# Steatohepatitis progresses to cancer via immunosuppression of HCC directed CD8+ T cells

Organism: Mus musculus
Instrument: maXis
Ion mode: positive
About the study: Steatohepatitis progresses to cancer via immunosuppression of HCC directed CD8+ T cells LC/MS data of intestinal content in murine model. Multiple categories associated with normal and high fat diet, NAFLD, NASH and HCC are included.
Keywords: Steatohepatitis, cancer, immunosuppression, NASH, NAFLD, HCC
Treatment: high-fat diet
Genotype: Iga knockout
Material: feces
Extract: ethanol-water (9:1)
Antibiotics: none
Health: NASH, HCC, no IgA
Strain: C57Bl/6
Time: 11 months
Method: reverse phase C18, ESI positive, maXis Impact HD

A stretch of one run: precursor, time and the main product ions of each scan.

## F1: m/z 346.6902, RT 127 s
ms2 <- data.frame(x = c(84.078, 86.093, 110.070, 118.085, 120.078, 129.101, 136.074, 201.124, 229.117, 303.145, 320.171, 337.685, 338.187, 346.691),
  rel = c(178, 355, 205, 625, 185, 193, 650, 218, 555, 1000, 560, 387, 221, 864))

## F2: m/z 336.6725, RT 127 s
ms2 <- data.frame(x = c(84.078, 86.094, 120.078, 124.085, 129.101, 136.075, 170.092, 173.126, 200.138, 244.166, 255.141, 299.141, 329.190, 336.673),
  rel = c(129, 245, 107, 236, 181, 1000, 323, 128, 160, 116, 606, 104, 113, 572))

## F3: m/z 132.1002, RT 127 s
ms2 <- data.frame(x = c(86.094, 88.062, 90.053, 113.964, 132.100),
  rel = c(1000, 45, 76, 42, 776))

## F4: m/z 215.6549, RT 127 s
ms2 <- data.frame(x = c(84.078, 86.093, 87.097, 129.101, 130.084, 130.105, 132.080, 143.118, 147.111, 164.093, 171.113, 172.114, 203.145, 214.143),
  rel = c(204, 1000, 88, 290, 213, 42, 50, 294, 345, 52, 126, 68, 50, 80))

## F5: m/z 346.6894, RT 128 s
ms2 <- data.frame(x = c(84.077, 86.093, 129.100, 136.074, 187.108, 201.124, 213.087, 247.109, 269.148, 303.142, 320.167, 336.200, 337.684, 346.690),
  rel = c(352, 1000, 664, 618, 280, 444, 254, 307, 476, 481, 466, 297, 355, 427))

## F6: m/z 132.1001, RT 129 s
ms2 <- data.frame(x = c(86.094, 87.094, 90.052, 104.006, 132.100),
  rel = c(913, 45, 58, 39, 1000))

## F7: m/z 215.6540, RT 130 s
ms2 <- data.frame(x = c(84.078, 86.093, 114.057, 129.098, 130.085, 143.116, 144.078, 147.001, 147.113, 148.116, 159.117, 171.112, 203.074, 203.146),
  rel = c(571, 1000, 146, 286, 432, 764, 211, 130, 289, 152, 174, 276, 155, 152))

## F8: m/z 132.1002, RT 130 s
ms2 <- data.frame(x = c(86.094, 87.026, 87.092, 90.054, 132.100),
  rel = c(966, 42, 43, 81, 1000))

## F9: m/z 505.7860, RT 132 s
ms2 <- data.frame(x = c(86.093, 129.100, 136.074, 147.110, 169.098, 185.091, 186.090, 203.104, 279.135, 427.744, 456.253, 503.277, 504.262, 505.784),
  rel = c(53, 95, 73, 65, 64, 57, 49, 50, 114, 112, 51, 112, 198, 1000))

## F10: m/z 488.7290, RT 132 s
ms2 <- data.frame(x = c(86.095, 120.079, 175.118, 177.101, 255.145, 276.133, 343.208, 347.171, 424.701, 425.198, 453.210, 458.234, 486.254, 488.729),
  rel = c(57, 720, 59, 65, 179, 180, 103, 122, 165, 55, 69, 83, 49, 1000))

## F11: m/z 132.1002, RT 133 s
ms2 <- data.frame(x = c(86.094, 90.051, 113.964, 122.016, 132.100),
  rel = c(1000, 104, 49, 53, 875))

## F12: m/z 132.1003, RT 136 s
ms2 <- data.frame(x = c(86.093, 90.053, 122.017, 132.101),
  rel = c(1000, 147, 49, 631))

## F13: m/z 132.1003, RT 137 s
ms2 <- data.frame(x = c(86.094, 87.052, 87.095, 90.048, 91.051, 132.100),
  rel = c(604, 26, 28, 32, 30, 1000))

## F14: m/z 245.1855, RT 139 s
ms2 <- data.frame(x = c(84.079, 85.028, 86.093, 87.099, 112.048, 120.079, 129.100, 132.098, 175.114, 185.127, 187.104, 199.178, 227.136, 245.186),
  rel = c(128, 188, 1000, 50, 71, 132, 88, 104, 43, 195, 50, 53, 50, 807))

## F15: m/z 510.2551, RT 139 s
ms2 <- data.frame(x = c(86.094, 129.101, 136.076, 143.118, 157.059, 203.066, 260.088, 373.173, 447.222, 501.748, 507.272, 508.264, 508.294, 510.254),
  rel = c(239, 132, 158, 120, 182, 311, 251, 208, 106, 117, 111, 178, 122, 1000))

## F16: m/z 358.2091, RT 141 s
ms2 <- data.frame(x = c(84.042, 86.094, 116.067, 156.101, 158.093, 175.118, 197.128, 201.122, 228.134, 229.121, 242.149, 244.155, 246.155, 358.204),
  rel = c(95, 413, 104, 120, 100, 271, 143, 1000, 134, 386, 98, 109, 190, 220))

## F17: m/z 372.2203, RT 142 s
ms2 <- data.frame(x = c(84.078, 86.094, 120.079, 129.100, 130.083, 143.117, 173.127, 201.123, 215.139, 229.155, 231.167, 244.165, 256.165, 372.221),
  rel = c(200, 1000, 198, 810, 199, 472, 606, 541, 322, 219, 179, 171, 337, 539))

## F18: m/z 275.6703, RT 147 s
ms2 <- data.frame(x = c(86.093, 110.068, 138.067, 143.114, 162.100, 166.059, 171.100, 175.122, 176.032, 181.109, 207.126, 209.111, 235.119, 269.042),
  rel = c(1000, 289, 121, 101, 175, 114, 108, 157, 101, 161, 152, 152, 336, 110))

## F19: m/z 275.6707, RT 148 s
ms2 <- data.frame(x = c(84.042, 84.078, 86.094, 110.071, 117.067, 120.079, 136.071, 147.113, 166.060, 177.103, 194.121, 209.105, 230.133, 235.118),
  rel = c(304, 304, 1000, 223, 178, 296, 202, 243, 324, 198, 194, 267, 186, 490))

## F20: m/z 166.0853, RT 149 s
ms2 <- data.frame(x = c(107.045, 120.079, 121.081, 143.077, 166.085),
  rel = c(43, 1000, 69, 40, 544))

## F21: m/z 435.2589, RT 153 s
ms2 <- data.frame(x = c(86.094, 120.079, 129.100, 136.074, 185.164, 186.167, 199.108, 204.131, 213.159, 227.102, 329.182, 329.684, 433.234, 435.264),
  rel = c(420, 143, 239, 138, 515, 130, 266, 114, 443, 246, 1000, 470, 219, 179))

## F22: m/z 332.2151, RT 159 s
ms2 <- data.frame(x = c(86.093, 120.078, 129.100, 173.104, 173.128, 174.135, 177.100, 199.139, 201.121, 205.094, 292.838, 316.164, 330.194, 332.214),
  rel = c(501, 254, 84, 89, 1000, 88, 160, 81, 764, 125, 87, 80, 101, 260))

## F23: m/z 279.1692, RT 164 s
ms2 <- data.frame(x = c(86.094, 87.097, 118.086, 120.078, 121.084, 129.100, 139.109, 166.085, 167.086, 175.120, 233.161, 255.135, 262.127, 279.171),
  rel = c(785, 88, 55, 646, 128, 74, 57, 163, 77, 69, 55, 54, 56, 1000))

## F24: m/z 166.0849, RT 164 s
ms2 <- data.frame(x = c(84.955, 119.054, 120.079, 121.080, 122.066, 149.063, 162.004, 166.085),
  rel = c(125, 51, 1000, 55, 42, 52, 62, 812))

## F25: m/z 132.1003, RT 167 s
ms2 <- data.frame(x = c(86.094, 90.052, 113.961, 132.099),
  rel = c(1000, 60, 53, 667))

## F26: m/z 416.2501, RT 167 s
ms2 <- data.frame(x = c(86.094, 116.070, 120.079, 161.090, 171.074, 175.118, 189.087, 199.178, 300.121, 401.285, 407.247, 407.748, 414.248, 416.253),
  rel = c(655, 379, 221, 343, 225, 288, 373, 207, 171, 245, 379, 226, 172, 1000))

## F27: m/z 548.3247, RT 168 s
ms2 <- data.frame(x = c(86.094, 199.179, 203.104, 227.176, 231.096, 244.165, 325.186, 358.210, 435.240, 539.319, 539.823, 545.792, 546.295, 548.326),
  rel = c(250, 284, 119, 348, 92, 226, 123, 110, 98, 282, 179, 111, 126, 1000))

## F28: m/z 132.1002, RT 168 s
ms2 <- data.frame(x = c(86.094, 90.052, 132.100),
  rel = c(922, 83, 1000))

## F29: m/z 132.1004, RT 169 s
ms2 <- data.frame(x = c(86.094, 87.096, 90.053, 132.101),
  rel = c(1000, 49, 65, 722))

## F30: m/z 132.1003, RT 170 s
ms2 <- data.frame(x = c(86.093, 87.098, 90.052, 132.100),
  rel = c(934, 42, 67, 1000))

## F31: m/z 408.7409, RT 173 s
ms2 <- data.frame(x = c(86.094, 120.079, 131.117, 175.117, 214.157, 225.125, 242.150, 243.141, 352.199, 389.220, 400.226, 407.183, 407.224, 408.741),
  rel = c(723, 183, 207, 104, 79, 150, 902, 97, 97, 144, 87, 84, 151, 1000))

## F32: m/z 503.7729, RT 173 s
ms2 <- data.frame(x = c(86.094, 120.079, 129.101, 136.074, 171.112, 201.122, 212.101, 298.096, 334.179, 337.187, 422.175, 501.261, 501.289, 503.772),
  rel = c(604, 314, 228, 926, 203, 179, 243, 174, 226, 231, 214, 194, 163, 1000))

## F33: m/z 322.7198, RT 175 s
ms2 <- data.frame(x = c(86.094, 110.070, 120.081, 129.101, 130.084, 130.103, 143.115, 147.115, 171.114, 182.080, 270.180, 272.167, 312.674, 321.194),
  rel = c(1000, 248, 173, 175, 198, 165, 603, 263, 251, 202, 113, 209, 104, 107))

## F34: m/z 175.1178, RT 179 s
ms2 <- data.frame(x = c(84.041, 91.052, 113.068, 114.056, 116.068, 118.049, 118.084, 130.103, 132.049, 149.009, 158.089, 159.075, 175.118),
  rel = c(79, 105, 155, 148, 276, 43, 92, 122, 72, 66, 99, 500, 1000))

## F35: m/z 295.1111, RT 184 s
ms2 <- data.frame(x = c(85.008, 86.095, 102.037, 120.079, 146.094, 156.070, 166.084, 192.102, 193.108, 206.066, 230.141, 276.144, 293.145, 295.112),
  rel = c(234, 234, 334, 582, 152, 132, 135, 341, 130, 130, 289, 423, 150, 1000))

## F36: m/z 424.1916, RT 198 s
ms2 <- data.frame(x = c(86.094, 120.080, 124.072, 129.100, 136.077, 180.101, 181.103, 271.167, 303.170, 304.173, 410.204, 422.171, 422.235, 424.191),
  rel = c(207, 160, 81, 100, 66, 974, 142, 94, 1000, 164, 66, 70, 82, 88))

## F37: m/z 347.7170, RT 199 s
ms2 <- data.frame(x = c(86.093, 110.069, 120.083, 129.099, 130.062, 132.100, 156.080, 158.134, 160.134, 178.137, 203.144, 223.155, 251.151, 344.171),
  rel = c(896, 481, 347, 448, 223, 1000, 196, 190, 208, 246, 202, 665, 899, 264))

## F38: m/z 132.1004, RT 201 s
ms2 <- data.frame(x = c(86.093, 90.051, 132.100),
  rel = c(1000, 148, 856))

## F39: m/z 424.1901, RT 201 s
ms2 <- data.frame(x = c(84.078, 86.094, 116.068, 120.079, 124.074, 129.101, 132.101, 136.068, 138.088, 180.102, 181.103, 303.170, 304.174, 424.192),
  rel = c(62, 250, 46, 210, 64, 120, 50, 47, 57, 847, 60, 1000, 134, 89))

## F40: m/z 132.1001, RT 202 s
ms2 <- data.frame(x = c(86.094, 87.096, 90.052, 114.063, 132.100),
  rel = c(726, 112, 64, 34, 1000))

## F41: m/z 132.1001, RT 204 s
ms2 <- data.frame(x = c(86.094, 90.053, 132.099),
  rel = c(1000, 119, 630))

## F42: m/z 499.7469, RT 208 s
ms2 <- data.frame(x = c(84.077, 86.094, 120.079, 129.104, 136.074, 153.063, 201.121, 215.137, 229.118, 229.158, 380.147, 490.744, 495.953, 497.266),
  rel = c(226, 880, 600, 446, 348, 256, 1000, 229, 421, 271, 251, 579, 335, 296))

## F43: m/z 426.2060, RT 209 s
ms2 <- data.frame(x = c(86.094, 110.070, 120.078, 121.082, 129.103, 138.089, 180.101, 181.099, 211.141, 303.164, 305.185, 306.195, 424.187, 424.240),
  rel = c(130, 44, 156, 52, 81, 50, 1000, 59, 48, 47, 317, 41, 202, 69))

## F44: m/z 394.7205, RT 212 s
ms2 <- data.frame(x = c(84.079, 86.093, 116.067, 120.076, 129.098, 159.086, 213.122, 214.122, 235.124, 261.157, 272.164, 362.180, 393.169, 393.212),
  rel = c(236, 703, 242, 187, 222, 207, 1000, 227, 207, 178, 260, 181, 187, 184))

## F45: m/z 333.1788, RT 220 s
ms2 <- data.frame(x = c(173.134, 203.140, 217.111, 236.126, 251.160, 253.197, 269.186, 273.152, 313.106, 314.177, 325.836, 331.139, 331.190, 333.179),
  rel = c(103, 107, 90, 333, 93, 112, 103, 95, 124, 101, 99, 110, 90, 1000))

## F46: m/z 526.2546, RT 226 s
ms2 <- data.frame(x = c(84.043, 86.094, 102.051, 110.068, 120.078, 129.101, 150.057, 159.091, 201.119, 229.118, 229.157, 519.286, 523.311, 524.260),
  rel = c(143, 436, 235, 188, 235, 402, 1000, 186, 213, 243, 197, 149, 436, 143))

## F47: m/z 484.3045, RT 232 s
ms2 <- data.frame(x = c(86.094, 120.076, 129.100, 136.073, 173.127, 197.127, 202.107, 243.075, 243.146, 469.302, 481.250, 482.288, 482.772, 484.304),
  rel = c(151, 100, 103, 97, 86, 102, 94, 62, 77, 56, 68, 67, 62, 1000))

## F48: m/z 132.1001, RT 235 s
ms2 <- data.frame(x = c(86.094, 88.099, 90.053, 110.004, 132.101),
  rel = c(1000, 43, 99, 48, 844))

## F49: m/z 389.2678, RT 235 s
ms2 <- data.frame(x = c(81.066, 86.093, 101.072, 129.101, 245.145, 254.201, 335.239, 353.247, 369.246, 371.180, 371.255, 372.252, 387.157, 389.265),
  rel = c(212, 551, 290, 220, 290, 229, 216, 498, 363, 224, 1000, 220, 224, 768))

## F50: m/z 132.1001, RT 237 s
ms2 <- data.frame(x = c(86.094, 87.052, 87.094, 90.051, 113.961, 130.085, 132.100),
  rel = c(1000, 42, 46, 176, 133, 42, 708))

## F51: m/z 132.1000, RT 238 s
ms2 <- data.frame(x = c(86.093, 87.097, 90.037, 100.942, 115.050, 116.057, 122.014, 132.101),
  rel = c(585, 76, 45, 35, 53, 41, 23, 1000))

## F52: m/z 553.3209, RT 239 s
ms2 <- data.frame(x = c(84.078, 86.093, 120.079, 129.099, 157.096, 159.090, 183.150, 201.122, 229.156, 245.130, 425.747, 426.257, 475.275, 553.326),
  rel = c(368, 605, 684, 951, 1000, 526, 384, 410, 553, 478, 898, 778, 402, 688))

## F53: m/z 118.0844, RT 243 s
ms2 <- data.frame(x = c(101.058, 118.084),
  rel = c(101, 1000))

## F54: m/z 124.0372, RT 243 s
ms2 <- data.frame(x = c(84.077, 97.006, 102.969, 113.964, 124.037),
  rel = c(71, 69, 93, 52, 1000))

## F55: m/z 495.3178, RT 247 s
ms2 <- data.frame(x = c(84.078, 120.079, 129.099, 148.059, 159.091, 184.069, 184.132, 201.123, 213.123, 214.126, 304.157, 312.194, 480.275, 495.320),
  rel = c(80, 94, 131, 68, 111, 168, 71, 78, 1000, 168, 70, 159, 209, 80))

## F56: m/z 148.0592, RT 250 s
ms2 <- data.frame(x = c(84.041, 84.076, 95.081, 102.056, 129.057, 130.050, 130.095, 131.051, 132.060, 133.031, 148.060),
  rel = c(97, 83, 75, 144, 64, 682, 113, 105, 66, 110, 1000))

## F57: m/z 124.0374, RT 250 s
ms2 <- data.frame(x = c(84.078, 105.034, 108.956, 113.071, 113.960, 124.037),
  rel = c(75, 63, 99, 48, 60, 1000))

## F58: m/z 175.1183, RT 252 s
ms2 <- data.frame(x = c(84.996, 92.899, 112.083, 113.071, 125.001, 130.051, 150.014, 159.073, 160.078, 175.119),
  rel = c(108, 75, 131, 112, 78, 67, 82, 422, 67, 1000))

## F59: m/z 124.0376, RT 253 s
ms2 <- data.frame(x = c(78.031, 84.955, 93.068, 124.037),
  rel = c(68, 73, 46, 1000))

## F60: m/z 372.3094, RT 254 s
ms2 <- data.frame(x = c(86.094, 99.079, 147.117, 187.113, 209.114, 232.173, 311.202, 317.212, 319.228, 353.249, 355.216, 355.267, 360.138, 372.313),
  rel = c(119, 141, 181, 215, 141, 136, 127, 223, 237, 164, 121, 266, 144, 1000))

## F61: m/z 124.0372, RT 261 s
ms2 <- data.frame(x = c(96.042, 108.007, 112.026, 113.968, 124.037),
  rel = c(31, 44, 64, 37, 1000))

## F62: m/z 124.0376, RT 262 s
ms2 <- data.frame(x = c(105.067, 124.038),
  rel = c(72, 1000))

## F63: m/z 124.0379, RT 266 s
ms2 <- data.frame(x = c(78.029, 124.037),
  rel = c(67, 1000))

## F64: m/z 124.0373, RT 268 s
ms2 <- data.frame(x = c(78.031, 79.052, 124.038),
  rel = c(45, 71, 1000))

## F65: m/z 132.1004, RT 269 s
ms2 <- data.frame(x = c(82.977, 86.093, 87.094, 113.963, 132.100),
  rel = c(89, 1000, 96, 207, 741))

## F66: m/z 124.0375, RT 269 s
ms2 <- data.frame(x = c(106.061, 124.037),
  rel = c(55, 1000))

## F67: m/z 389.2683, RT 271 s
ms2 <- data.frame(x = c(125.098, 145.102, 147.111, 211.149, 225.165, 315.234, 335.225, 353.249, 355.263, 369.242, 371.255, 372.263, 387.250, 389.270),
  rel = c(265, 262, 276, 466, 251, 498, 407, 1000, 298, 262, 767, 342, 476, 865))

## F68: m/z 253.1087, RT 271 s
ms2 <- data.frame(x = c(128.022, 153.026, 170.047, 171.058, 177.098, 184.154, 205.101, 206.090, 209.151, 214.166, 222.104, 240.116, 242.130, 253.109),
  rel = c(205, 179, 952, 135, 258, 546, 175, 157, 205, 131, 153, 210, 314, 1000))

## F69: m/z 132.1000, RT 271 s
ms2 <- data.frame(x = c(85.907, 86.094, 87.098, 90.051, 132.101),
  rel = c(135, 570, 52, 166, 1000))

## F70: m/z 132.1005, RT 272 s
ms2 <- data.frame(x = c(86.094, 87.097, 88.034, 90.054, 132.099),
  rel = c(792, 176, 69, 254, 1000))

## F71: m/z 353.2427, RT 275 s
ms2 <- data.frame(x = c(130.087, 131.088, 135.108, 145.095, 223.153, 252.180, 277.209, 294.243, 297.155, 299.204, 315.200, 336.244, 341.181, 351.215),
  rel = c(381, 293, 252, 395, 340, 340, 381, 286, 259, 354, 245, 252, 320, 1000))

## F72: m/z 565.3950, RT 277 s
ms2 <- data.frame(x = c(86.096, 175.115, 337.247, 409.206, 427.215, 428.219, 445.226, 446.232, 463.235, 525.185, 543.133, 543.192, 544.195, 565.395),
  rel = c(35, 36, 39, 86, 241, 59, 278, 47, 72, 82, 44, 556, 152, 1000))

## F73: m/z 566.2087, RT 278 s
ms2 <- data.frame(x = c(407.189, 409.205, 411.221, 427.218, 428.220, 429.228, 445.227, 446.229, 463.243, 525.181, 527.202, 543.193, 544.192, 545.198),
  rel = c(59, 140, 65, 368, 135, 96, 529, 207, 117, 273, 118, 1000, 279, 175))

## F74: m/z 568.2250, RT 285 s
ms2 <- data.frame(x = c(355.262, 393.209, 411.220, 412.223, 429.231, 447.243, 448.247, 465.247, 509.189, 527.199, 528.202, 545.209, 546.211, 547.204),
  rel = c(68, 204, 402, 120, 289, 240, 55, 68, 101, 579, 163, 1000, 204, 61))

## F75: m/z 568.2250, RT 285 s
ms2 <- data.frame(x = c(373.270, 393.211, 411.220, 412.227, 429.232, 430.234, 447.240, 465.256, 509.185, 527.198, 528.202, 545.210, 546.212, 547.212),
  rel = c(60, 188, 411, 125, 300, 78, 142, 87, 69, 511, 106, 1000, 184, 120))

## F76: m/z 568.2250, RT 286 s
ms2 <- data.frame(x = c(393.211, 411.221, 412.224, 429.233, 430.232, 447.242, 448.246, 465.252, 509.192, 527.199, 528.204, 545.210, 546.211, 547.209),
  rel = c(173, 492, 107, 374, 90, 287, 51, 115, 98, 583, 112, 1000, 201, 104))

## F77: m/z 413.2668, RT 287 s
ms2 <- data.frame(x = c(85.025, 96.086, 132.100, 149.096, 150.119, 194.118, 197.129, 313.222, 316.172, 370.227, 397.249, 397.308, 411.258, 413.267),
  rel = c(40, 36, 37, 37, 35, 34, 41, 55, 37, 40, 40, 42, 51, 1000))

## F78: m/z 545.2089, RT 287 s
ms2 <- data.frame(x = c(157.097, 355.263, 411.222, 412.216, 427.187, 429.229, 429.306, 445.205, 447.232, 527.204, 528.206, 542.348, 543.175, 545.207),
  rel = c(220, 746, 435, 246, 323, 362, 241, 237, 220, 1000, 250, 237, 336, 845))

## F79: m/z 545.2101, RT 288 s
ms2 <- data.frame(x = c(99.075, 227.174, 355.265, 393.212, 409.183, 411.219, 412.214, 427.198, 429.229, 429.295, 527.199, 528.209, 543.370, 545.212),
  rel = c(166, 196, 359, 412, 213, 685, 163, 166, 173, 189, 628, 249, 276, 1000))

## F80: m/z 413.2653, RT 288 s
ms2 <- data.frame(x = c(123.080, 126.889, 138.022, 148.113, 197.059, 225.124, 227.165, 273.149, 345.261, 347.390, 349.208, 411.217, 411.244, 413.264),
  rel = c(43, 45, 45, 41, 50, 43, 42, 58, 42, 43, 43, 43, 71, 1000))

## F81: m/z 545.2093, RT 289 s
ms2 <- data.frame(x = c(279.232, 355.262, 373.273, 393.215, 409.186, 410.192, 411.218, 411.291, 429.293, 447.244, 487.231, 527.195, 542.283, 545.208),
  rel = c(190, 393, 274, 181, 209, 221, 598, 181, 330, 203, 171, 583, 178, 1000))

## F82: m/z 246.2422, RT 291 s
ms2 <- data.frame(x = c(88.074, 97.022, 97.091, 115.073, 119.084, 139.071, 151.080, 157.098, 183.114, 192.099, 199.146, 217.111, 224.107, 246.243),
  rel = c(82, 96, 82, 63, 101, 90, 79, 74, 68, 71, 66, 71, 63, 1000))

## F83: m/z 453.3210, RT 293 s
ms2 <- data.frame(x = c(129.086, 145.098, 156.077, 209.132, 211.149, 253.193, 270.200, 335.237, 353.247, 371.265, 381.279, 382.283, 399.293, 417.304),
  rel = c(390, 426, 547, 674, 695, 584, 495, 895, 837, 1000, 932, 426, 584, 405))

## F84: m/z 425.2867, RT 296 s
ms2 <- data.frame(x = c(159.115, 196.132, 197.134, 213.127, 225.161, 309.220, 353.245, 354.248, 355.264, 371.261, 372.265, 373.273, 389.270, 423.291),
  rel = c(149, 399, 138, 162, 159, 198, 1000, 436, 196, 995, 154, 439, 206, 177))

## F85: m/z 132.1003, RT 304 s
ms2 <- data.frame(x = c(86.094, 90.040, 120.023, 132.101),
  rel = c(961, 86, 132, 1000))

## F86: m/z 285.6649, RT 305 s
ms2 <- data.frame(x = c(200.115, 206.113, 215.119, 224.124, 225.123, 233.127, 242.135, 251.140, 257.112, 260.146, 261.151, 263.148, 272.155, 283.159),
  rel = c(300, 368, 503, 1000, 220, 798, 536, 604, 154, 557, 196, 386, 434, 161))

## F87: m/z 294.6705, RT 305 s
ms2 <- data.frame(x = c(113.961, 131.972, 135.116, 147.118, 154.989, 190.997, 195.134, 214.099, 223.109, 235.116, 248.137, 248.882, 257.147, 262.139),
  rel = c(731, 370, 361, 302, 479, 328, 445, 361, 471, 1000, 286, 437, 319, 319))

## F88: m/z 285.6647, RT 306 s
ms2 <- data.frame(x = c(81.068, 164.074, 183.102, 203.108, 206.113, 215.120, 224.123, 233.131, 242.135, 251.138, 260.147, 263.149, 272.156, 274.161),
  rel = c(91, 123, 86, 128, 181, 438, 1000, 436, 315, 245, 263, 166, 351, 190))

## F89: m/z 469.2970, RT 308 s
ms2 <- data.frame(x = c(355.262, 410.255, 410.757, 411.218, 419.265, 419.766, 428.272, 429.234, 437.280, 446.280, 447.242, 457.785, 465.251, 466.254),
  rel = c(479, 453, 206, 330, 542, 219, 236, 552, 243, 430, 1000, 482, 567, 276))

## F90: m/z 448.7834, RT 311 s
ms2 <- data.frame(x = c(121.100, 222.158, 355.265, 373.271, 391.282, 392.258, 410.263, 411.216, 428.265, 429.226, 431.309, 437.270, 446.266, 447.244),
  rel = c(161, 186, 260, 335, 172, 197, 199, 352, 180, 260, 202, 352, 211, 1000))

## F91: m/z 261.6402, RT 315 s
ms2 <- data.frame(x = c(93.065, 131.052, 174.077, 195.093, 199.021, 205.109, 210.081, 214.111, 223.116, 232.121, 240.092, 241.088, 241.129, 250.129),
  rel = c(122, 125, 129, 133, 133, 326, 125, 161, 871, 756, 140, 151, 1000, 523))
